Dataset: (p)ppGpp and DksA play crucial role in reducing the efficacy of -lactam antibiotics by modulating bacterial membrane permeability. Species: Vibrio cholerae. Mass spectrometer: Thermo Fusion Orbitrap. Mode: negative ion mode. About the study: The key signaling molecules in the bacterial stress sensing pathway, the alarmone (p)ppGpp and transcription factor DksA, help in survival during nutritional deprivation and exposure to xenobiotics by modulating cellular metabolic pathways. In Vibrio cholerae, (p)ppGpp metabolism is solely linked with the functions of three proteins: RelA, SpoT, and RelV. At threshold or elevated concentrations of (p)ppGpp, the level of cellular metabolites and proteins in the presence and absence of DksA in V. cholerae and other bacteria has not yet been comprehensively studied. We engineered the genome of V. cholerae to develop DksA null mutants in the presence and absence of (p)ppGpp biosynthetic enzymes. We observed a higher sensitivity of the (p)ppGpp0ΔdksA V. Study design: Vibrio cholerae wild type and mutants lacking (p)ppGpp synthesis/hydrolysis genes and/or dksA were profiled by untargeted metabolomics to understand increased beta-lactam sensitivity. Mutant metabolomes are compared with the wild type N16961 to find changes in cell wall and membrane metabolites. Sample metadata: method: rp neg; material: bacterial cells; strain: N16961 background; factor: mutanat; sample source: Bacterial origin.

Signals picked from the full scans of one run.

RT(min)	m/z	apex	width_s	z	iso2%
12.02	326.8659	8.9e3	25	-	-
12.02	246.9366	8.9e3	30	-	-
12.02	661.8416	8.8e3	25	-	-
12.02	464.8557	8.3e3	19	-	-
12.02	614.2736	7.9e3	18	-	-
12.02	628.8057	7.8e3	12	-	-
12.02	150.9468	5.9e3	39	-	-
12.02	316.8756	5.8e3	27	-	-
12.02	396.8519	5.1e3	21	-	-
12.05	463.8962	2.6e4	39	-	-
12.05	202.9184	1.8e4	28	-	-
12.05	188.8938	1.7e4	28	-	-
12.05	524.8500	1.6e4	28	-	-
12.05	317.8925	1.6e4	27	-	-
12.05	155.0097	1.4e4	53	-	-
12.05	276.9240	1.4e4	23	-	-
12.05	170.9442	1.3e4	62	-	-
12.05	370.8868	1.3e4	36	-	-
12.05	324.8690	1.3e4	23	-	-
12.05	198.9316	1.2e4	34	-	-
12.05	412.8990	1.1e4	46	-	-
12.05	330.8776	1.1e4	20	-	-
12.05	216.9220	8.4e3	19	-	-
12.05	474.8692	7.9e3	20	-	-
12.05	270.9060	7.9e3	18	-	-
12.05	94.9249	7.6e3	76	-	-
12.05	586.8205	6.5e3	20	-	-
12.05	456.8238	6.2e3	12	-	-
12.05	514.8214	6.0e3	18	-	-
12.05	148.9186	5.8e3	34	-	-
12.05	473.8529	5.2e3	16	-	-
12.08	156.9296	2.5e4	34	-	-
12.08	158.9284	1.7e4	32	-	-
12.08	545.2291	1.7e4	28	-	-
12.08	185.9112	1.4e4	27	-	-
12.08	404.8822	1.2e4	27	-	-
12.08	268.9072	1.1e4	28	-	-
12.08	406.8812	9.7e3	28	-	-
12.08	712.8387	9.7e3	32	-	-
12.08	394.8533	8.0e3	27	-	-
12.08	257.9191	7.6e3	30	-	-
12.08	256.8814	7.4e3	30	-	-
12.08	438.8743	7.3e3	32	-	-
12.08	292.9868	6.5e3	18	-	-
12.08	192.9497	6.1e3	12	-	-
12.08	458.8613	5.4e3	14	-	-
12.08	780.8260	5.2e3	28	-	-
12.08	402.8701	4.5e3	11	-	-
12.11	311.9437	1.4e4	39	-	-
12.11	91.0140	1.3e4	12	-	-
12.11	192.8896	8.1e3	23	-	-
12.11	146.9829	6.5e3	41	-	-
12.11	222.8860	4.4e3	18	-	-
12.14	530.8674	1.9e4	34	-	-
12.14	402.8852	1.7e4	34	-	-
12.14	592.8378	1.3e4	32	-	-
12.14	379.9312	1.3e4	44	-	-
12.14	453.8674	1.2e4	32	-	-
12.14	571.2446	1.2e4	27	-	-
12.14	249.9640	9.2e3	57	-	-
12.14	419.8755	6.6e3	25	-	-
12.14	296.9512	6.3e3	28	-	-
12.14	640.8398	6.1e3	39	-	-
12.14	605.8163	6.1e3	25	-	-
12.14	582.8089	5.6e3	37	-	-
12.14	506.8618	5.5e3	18	-	-
12.14	147.9700	5.4e3	44	-	-
12.14	548.8739	5.3e3	60	-	-
12.17	362.9410	3.3e4	46	-	-
12.17	394.8920	3.1e4	44	-	-
12.17	294.9536	3.0e4	59	-	-
12.17	326.9044	1.7e4	48	-	-
12.17	162.9398	1.4e4	39	-	-
12.17	240.9288	1.4e4	53	-	-
12.17	411.8823	1.3e4	44	-	-
12.17	599.8713	1.2e4	39	-	-
12.17	392.8565	1.1e4	21	-	-
12.17	114.9897	1.1e4	48	-	-
12.17	480.8863	8.9e3	32	-	-
12.17	336.8947	8.1e3	28	-	-
12.17	254.9058	7.3e3	27	-	-
12.17	588.8261	7.0e3	21	-	-
12.17	541.8404	6.1e3	21	-	-
12.17	734.8296	5.4e3	25	-	-
12.17	421.8724	4.5e3	20	-	-
12.20	582.8810	2.3e4	43	-	-
12.20	462.8798	2.0e4	41	-	-
12.20	157.0118	2.0e4	62	-	-
12.20	174.0020	1.7e4	64	-	-
12.20	504.8646	1.6e4	39	-	-
12.20	239.9876	1.0e4	14	-	-
12.20	430.9285	9.3e3	35	-	-
12.20	390.8808	7.7e3	27	-	-
12.20	396.8911	7.4e3	39	-	-
12.20	339.8835	7.0e3	41	-	-
12.20	447.9187	5.1e3	11	-	-
12.20	464.8783	4.5e3	16	-	-
12.20	369.9025	4.4e3	25	-	-
12.20	428.8726	4.2e3	18	-	-
12.23	598.8547	1.6e4	32	-	-
12.23	384.8633	1.3e4	35	-	-
12.23	349.9122	1.1e4	41	-	-
12.23	479.8698	1.1e4	43	-	-
12.23	650.8686	9.3e3	46	-	-
12.23	615.8451	9.1e3	30	-	-
12.23	328.9039	8.5e3	46	-	-
12.23	322.8933	7.3e3	27	-	-
12.23	656.8132	6.1e3	7	-	-
12.23	498.9161	5.4e3	34	-	-
12.23	537.8285	4.9e3	23	-	-
12.23	458.8684	4.8e3	39	-	-
12.23	364.8779	4.7e3	16	-	-
12.26	264.9346	2.0e4	41	-	-
12.26	332.9221	1.8e4	46	-	-
12.26	91.0143	1.6e4	16	-	-
12.26	572.8521	1.2e4	39	-	-
12.26	308.9164	1.1e4	44	-	-
12.26	204.9568	1.0e4	51	-	-
12.26	417.8998	9.5e3	41	-	-
12.26	666.8425	7.0e3	28	-	-
12.26	728.8123	6.1e3	30	-	-
12.26	298.8875	5.8e3	39	-	-
12.26	469.8410	5.4e3	32	-	-
12.26	702.8100	5.1e3	18	-	-
12.26	204.9246	4.9e3	21	-	-
12.29	374.9067	2.0e4	50	-	-
12.29	531.8837	1.7e4	41	-	-
12.29	400.9095	1.7e4	41	-	-
12.29	520.8386	1.0e4	27	-	-
12.29	521.8547	9.6e3	28	-	-
12.29	510.8816	8.1e3	44	-	-
12.29	281.9248	6.3e3	48	-	-
12.29	315.8777	4.2e3	32	-	-
12.32	452.9230	2.7e4	43	-	-
12.32	323.9094	1.6e4	62	-	-
12.32	536.8844	1.2e4	37	-	-
12.32	296.8905	9.5e3	43	-	-
12.32	244.9717	7.8e3	43	-	-
12.32	589.8422	7.0e3	30	-	-
12.32	718.8560	6.7e3	27	-	-
12.32	475.8586	4.3e3	41	-	-
12.32	408.8872	4.2e3	44	-	-
12.32	182.8966	4.2e3	28	-	-
12.35	255.9220	1.8e4	55	-	-
12.35	442.8941	1.3e4	44	-	-
12.35	228.9029	8.6e3	55	-	-
12.35	459.8844	8.4e3	44	-	-
12.35	667.8587	5.6e3	35	-	-
12.38	469.9132	1.7e4	57	-	-
12.38	468.8970	1.5e4	34	-	-
12.38	90.9927	1.2e4	12	-	-
12.38	547.8574	1.1e4	39	-	-
12.38	194.9243	7.7e3	60	-	-
12.38	325.9065	7.5e3	28	-	-
12.38	604.8723	6.9e3	34	-	-
12.38	317.9515	6.3e3	53	-	-
12.38	230.9000	6.1e3	32	-	-
12.38	187.9344	5.8e3	67	-	-
12.41	485.8872	9.3e3	43	-	-
12.41	376.9038	6.6e3	37	-	-
12.41	91.2348	5.9e3	16	-	-
12.41	227.8946	4.5e3	11	-	-
12.41	136.9322	4.1e3	9	-	-
12.44	154.9741	2.5e4	46	-	-
12.44	588.8982	9.4e3	51	-	-
12.44	486.9034	6.6e3	43	-	-
12.44	385.9389	4.9e3	14	-	-
12.44	381.8682	4.1e3	18	-	-
12.44	130.9790	4.1e3	21	-	-
12.44	76.9878	3.9e3	9	-	-
12.44	511.8530	3.7e3	11	-	-
12.47	132.8677	2.5e4	11	-	-
12.47	537.9006	1.0e4	46	-	-
12.47	90.9953	9.8e3	27	-	-
12.47	184.9159	5.8e3	78	-	-
12.47	136.8620	5.4e3	89	-	-
12.47	526.8559	5.4e3	27	-	-
12.47	656.8858	5.3e3	28	-	-
12.47	126.9791	5.2e3	32	-	-
12.47	166.9941	5.0e3	27	-	-
12.47	366.9024	3.9e3	25	-	-
12.50	401.9257	2.3e4	59	-	-
12.50	553.8745	8.0e3	30	-	-
12.50	172.9579	7.0e3	35	-	-
12.50	578.8693	6.7e3	41	-	-
12.50	219.9515	5.9e3	55	-	-
12.50	269.2125	4.2e3	89	-	-
12.50	222.9502	4.2e3	44	-	-
12.50	447.9185	4.1e3	12	-	-
12.50	622.8780	3.7e3	18	-	-
12.53	391.8969	1.1e4	55	-	-
12.53	181.9766	6.7e3	76	-	-
12.53	132.0301	5.5e3	66	-	-
12.53	330.9209	4.8e3	37	-	-
12.53	484.8710	4.0e3	19	-	-
12.53	224.9993	3.4e3	14	-	-
12.53	254.9392	2.5e3	12	-	-
12.56	90.9933	1.4e4	18	-	-
12.56	91.0143	1.3e4	16	-	-
12.56	91.0116	1.2e4	11	-	-
